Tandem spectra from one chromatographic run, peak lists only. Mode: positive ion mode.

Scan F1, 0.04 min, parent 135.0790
93.0448 [999], 94.0526 [787], 135.0791 [644], 84.0319 [112], 107.0855 [67], 95.0607 [48], 83.0241 [31], 79.0545 [28], 93.0699 [22], 56.0374 [22]

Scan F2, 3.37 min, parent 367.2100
367.2107 [999], 331.1915 [115], 349.2018 [103], 81.0701 [94], 95.0856 [88], 313.1805 [74], 107.0855 [63], 133.1012 [63], 93.0700 [62], 295.1701 [61],
119.0858 [54], 69.0702 [53], 121.1011 [50], 105.0699 [50]

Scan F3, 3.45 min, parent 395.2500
81.0701 [999], 95.0856 [802], 341.2115 [730], 359.2216 [707], 72.0811 [676], 107.0855 [672], 377.2317 [661], 133.1013 [642], 93.0700 [630], 69.0702 [603],
119.0857 [583], 145.1014 [571], 323.2002 [564], 109.1012 [550]

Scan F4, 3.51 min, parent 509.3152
81.0701 [999], 509.3156 [919], 180.1020 [837], 95.0857 [813], 109.1013 [744], 355.0824 [716], 137.0599 [682], 107.0857 [679], 455.2787 [666], 121.1013 [635],
133.1013 [605], 97.0650 [601], 437.2679 [590], 119.0859 [576]

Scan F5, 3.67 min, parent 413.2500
81.0701 [999], 359.2221 [965], 341.2111 [882], 95.0855 [789], 107.0856 [771], 228.1057 [686], 93.0699 [617], 323.2005 [607], 119.0855 [565], 133.1013 [561],
70.0655 [516], 121.1014 [499], 145.1010 [462], 109.1013 [461]

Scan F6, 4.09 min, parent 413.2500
81.0701 [999], 95.0856 [800], 359.2213 [798], 107.0856 [691], 121.1013 [664], 133.1012 [654], 341.2113 [654], 93.0700 [632], 145.1014 [594], 109.1013 [586],
119.0854 [586], 118.0863 [556], 147.1169 [547], 159.1171 [499]

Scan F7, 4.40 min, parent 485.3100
81.0701 [999], 95.0856 [975], 93.0700 [683], 133.1011 [589], 107.0856 [584], 121.1012 [535], 131.0856 [531], 109.1013 [507], 119.0855 [483], 147.1169 [480],
149.0962 [478], 159.1170 [463], 145.1011 [458], 135.1169 [458]

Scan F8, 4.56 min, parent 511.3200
81.0701 [999], 95.0856 [905], 217.1227 [696], 93.0700 [632], 171.1170 [622], 107.0855 [579], 131.0856 [578], 133.1012 [575], 119.0856 [562], 145.1014 [517],
121.1013 [506], 109.1013 [503], 105.0700 [492], 69.0703 [465]

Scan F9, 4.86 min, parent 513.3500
81.0700 [999], 95.0855 [934], 93.0699 [695], 221.1537 [641], 107.0855 [605], 119.0855 [564], 109.1012 [557], 133.1011 [556], 121.1012 [524], 67.0546 [483],
99.0804 [456], 145.1012 [453], 219.1381 [451], 135.0803 [451]

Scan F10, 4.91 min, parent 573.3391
202.0838 [999], 315.1672 [620], 327.1677 [302], 148.0733 [231], 146.0576 [186], 573.3392 [132], 281.1620 [60], 203.0872 [35], 316.1713 [34], 95.0856 [33],
81.0701 [27], 184.0733 [23], 299.2577 [21]

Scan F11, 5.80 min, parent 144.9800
121.9661 [999], 62.9295 [169], 144.9822 [101], 103.9555 [97]

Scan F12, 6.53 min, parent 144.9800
121.9661 [999], 62.9294 [167], 144.9821 [101], 103.9555 [90]

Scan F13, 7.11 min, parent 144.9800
121.9661 [999], 62.9295 [159], 103.9555 [109], 144.9821 [72]

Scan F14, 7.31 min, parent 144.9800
121.9662 [999], 62.9295 [154], 103.9556 [113], 144.9822 [62]

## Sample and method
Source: Homo sapiens
MS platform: Q Exactive
This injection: material: feces; method: C18 positive ESI, Q Exactive; extract: ethanol-water (9:1); clinical group: healthy
Data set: Amerindians UrbanizationGradient
Repository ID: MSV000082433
